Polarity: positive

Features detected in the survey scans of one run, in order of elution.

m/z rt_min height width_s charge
186.984 15.89 3.4e1 4 -
582.586 15.89 3.0e1 14 -
619.442 15.89 1.0e1 3 -
610.615 15.90 2.6e1 3 -
145.959 15.90 2.4e1 5 -
579.558 15.90 2.1e1 5 -
498.493 15.90 1.6e1 9 -
651.651 15.90 1.6e1 12 -
704.693 15.90 1.3e1 5 -
494.473 15.90 1.3e1 5 -
564.554 15.91 4.3e1 6 -
604.586 15.91 4.2e1 10 -
508.487 15.91 2.3e1 3 -
534.498 15.91 2.2e1 3 -
652.683 15.91 1.4e1 4 -
570.477 15.91 1.3e1 5 -
565.539 15.91 2.0e1 4 -
623.639 15.91 1.9e1 3 -
763.464 15.91 1.0e1 4 -
608.609 15.92 3.5e1 4 -
548.522 15.92 2.9e1 4 -
602.573 15.92 2.6e1 10 -
637.294 15.92 1.2e1 4 -
471.338 15.92 6.1e0 6 -
795.546 15.92 6.1e0 5 -
512.521 15.93 2.7e1 5 -
595.598 15.93 2.2e1 8 -
631.603 15.93 1.9e1 4 -
617.573 15.93 1.8e1 5 -
694.701 15.93 1.0e1 4 -
100.956 15.93 9.6e0 3 -
578.572 15.94 4.6e1 13 -
406.323 15.94 2.8e1 4 -
630.608 15.94 2.8e1 3 -
690.677 15.94 1.8e1 4 -
482.458 15.94 1.5e1 6 -
672.649 15.94 1.3e1 5 -
714.706 15.94 8.4e0 4 -
380.195 15.94 6.1e0 4 -
182.192 15.95 2.4e1 5 -
286.908 15.95 1.6e1 4 -
481.427 15.95 6.1e0 5 -
565.546 15.96 2.5e1 4 -
652.674 15.96 2.1e1 3 -
624.645 15.97 2.8e1 6 -
644.613 15.97 2.1e1 8 -
384.343 15.97 1.9e1 6 -
668.595 15.97 1.0e1 4 -
142.960 15.97 6.6e0 4 -
622.618 15.97 3.3e1 8 -
648.652 15.97 3.0e1 4 -
284.917 15.97 2.2e1 4 -
581.568 15.97 1.9e1 6 -
101.509 15.97 1.8e1 6 -
157.084 15.97 1.5e1 5 -
706.703 15.97 1.0e1 6 -
304.893 15.97 6.1e0 3 -
646.626 15.98 3.5e1 13 -
634.619 15.98 3.1e1 5 -
663.646 15.98 1.5e1 3 -
383.275 15.98 8.1e0 5 -
113.515 15.98 6.1e0 4 -
550.530 15.99 3.8e1 5 -
540.550 15.99 2.9e1 5 -
522.491 15.99 2.5e1 4 -
617.580 15.99 1.7e1 7 -
601.537 15.99 1.4e1 5 -
656.623 15.99 1.4e1 10 -
178.991 15.99 8.1e0 2 -
618.587 16.00 3.5e1 7 -
520.494 16.00 1.6e1 5 -
666.695 16.00 1.5e1 4 -
555.562 16.00 1.4e1 5 -
561.503 16.00 1.1e1 6 -
149.022 16.00 1.1e1 9 -
579.585 16.01 2.1e1 4 -
250.186 16.01 1.5e1 4 -
611.621 16.01 1.4e1 7 -
716.201 16.01 1.2e1 3 -
563.540 16.02 2.4e1 4 -
575.408 16.02 1.1e1 5 -
147.934 16.02 1.0e1 4 -
282.904 16.02 7.5e0 4 -
578.560 16.02 4.6e1 9 -
574.536 16.02 3.0e1 7 1
616.585 16.02 2.6e1 12 -
228.197 16.02 1.7e1 6 -
171.147 16.02 1.3e1 4 -
124.087 16.02 1.0e1 4 -
627.654 16.02 7.1e0 5 -
662.660 16.03 2.3e1 3 -
506.482 16.03 1.1e1 3 -
293.290 16.04 3.2e1 3 -
536.511 16.04 2.8e1 4 -
136.020 16.04 1.6e1 10 -
519.458 16.04 6.3e0 3 -
101.965 16.04 6.1e0 3 -
582.599 16.05 3.9e1 5 -
273.171 16.05 2.1e1 6 -
674.660 16.05 1.8e1 3 -
598.628 16.05 1.6e1 5 -
145.957 16.06 2.6e1 5 -
541.557 16.06 1.5e1 7 -
630.594 16.07 2.7e1 11 -
572.511 16.07 1.9e1 3 -
496.487 16.07 1.7e1 6 -
399.305 16.07 1.3e1 5 -
663.638 16.07 1.2e1 2 -
691.713 16.07 8.1e0 2 -
634.624 16.08 3.8e1 5 -
510.497 16.08 3.0e1 7 -
241.886 16.08 2.2e1 5 -
561.515 16.08 1.4e1 3 -
301.155 16.08 1.3e1 4 -
604.573 16.08 3.7e1 18 -
243.885 16.08 3.6e1 7 -
548.518 16.08 3.4e1 12 -
593.577 16.08 2.4e1 4 -
595.607 16.08 2.2e1 5 -
628.595 16.08 1.5e1 5 -
550.533 16.09 3.3e1 11 -
103.959 16.09 2.4e1 9 -
284.914 16.09 2.0e1 6 -
109.523 16.09 5.1e0 5 -
413.269 16.10 1.9e1 5 -
138.973 16.10 1.4e1 6 -
355.276 16.10 1.1e1 10 -
576.551 16.11 3.7e1 6 -
593.591 16.11 1.6e1 5 -
524.518 16.12 3.4e1 2 -
526.532 16.12 3.1e1 9 -
602.557 16.12 3.0e1 4 -
496.498 16.12 2.0e1 4 -
651.649 16.12 1.2e1 5 -
470.472 16.12 1.0e1 3 -
704.722 16.12 9.1e0 3 -
223.992 16.13 3.5e1 6 -
565.559 16.13 2.6e1 7 -
567.583 16.13 2.2e1 4 -
597.601 16.13 1.3e1 5 -
493.447 16.13 1.0e1 4 -
359.247 16.13 1.0e1 4 -
101.011 16.13 1.0e1 5 -
693.681 16.13 9.1e0 4 -
543.465 16.13 9.1e0 5 -
554.569 16.13 3.6e1 10 -
102.128 16.13 3.3e1 28 -
591.559 16.13 2.7e1 7 -
520.483 16.13 2.1e1 8 -
663.460 16.13 1.8e1 4 -
487.355 16.13 1.7e1 4 -
653.674 16.13 1.0e1 10 -
584.471 16.13 8.1e0 5 -
536.522 16.14 3.6e1 8 -
632.604 16.14 3.4e1 4 -
610.632 16.14 2.3e1 3 -
927.243 16.14 2.0e1 3 -
559.501 16.14 1.2e1 6 -
105.957 16.14 8.1e0 2 -
466.418 16.14 8.1e0 5 -
594.592 16.15 4.3e1 5 -
182.189 16.15 1.9e1 9 -
384.344 16.15 9.1e0 4 -
620.614 16.16 4.1e1 12 -
186.984 16.16 2.8e1 13 -
646.610 16.16 2.7e1 4 -
112.518 16.16 2.0e1 6 -
563.521 16.16 1.8e1 5 -
603.562 16.16 1.6e1 4 -
588.551 16.17 2.5e1 6 -
182.192 16.17 2.4e1 4 -
662.654 16.17 2.3e1 7 -
145.955 16.18 2.6e1 5 -
124.086 16.18 9.4e0 4 -
602.572 16.19 2.2e1 7 -
633.610 16.19 1.7e1 7 -
576.545 16.19 3.5e1 8 -
607.593 16.19 2.1e1 4 -
113.013 16.19 2.0e1 8 -
583.596 16.19 1.6e1 7 -
149.932 16.19 1.1e1 4 -
702.682 16.19 1.0e1 4 -
115.968 16.19 9.4e0 6 -
173.081 16.19 9.1e0 4 -
103.955 16.20 2.1e1 7 -
661.630 16.20 1.9e1 5 -
105.953 16.20 1.0e1 3 -
286.910 16.20 1.0e1 9 -
578.554 16.21 3.9e1 4 -
548.528 16.21 2.3e1 5 -
644.599 16.21 2.1e1 5 -
241.892 16.21 2.1e1 3 -
100.012 16.21 1.6e1 4 -
572.512 16.21 1.5e1 4 -
547.494 16.21 1.3e1 3 -
157.083 16.21 1.2e1 7 -
506.475 16.21 1.2e1 5 -
634.621 16.22 3.2e1 4 -
406.331 16.22 2.3e1 5 -
511.496 16.22 1.4e1 5 -
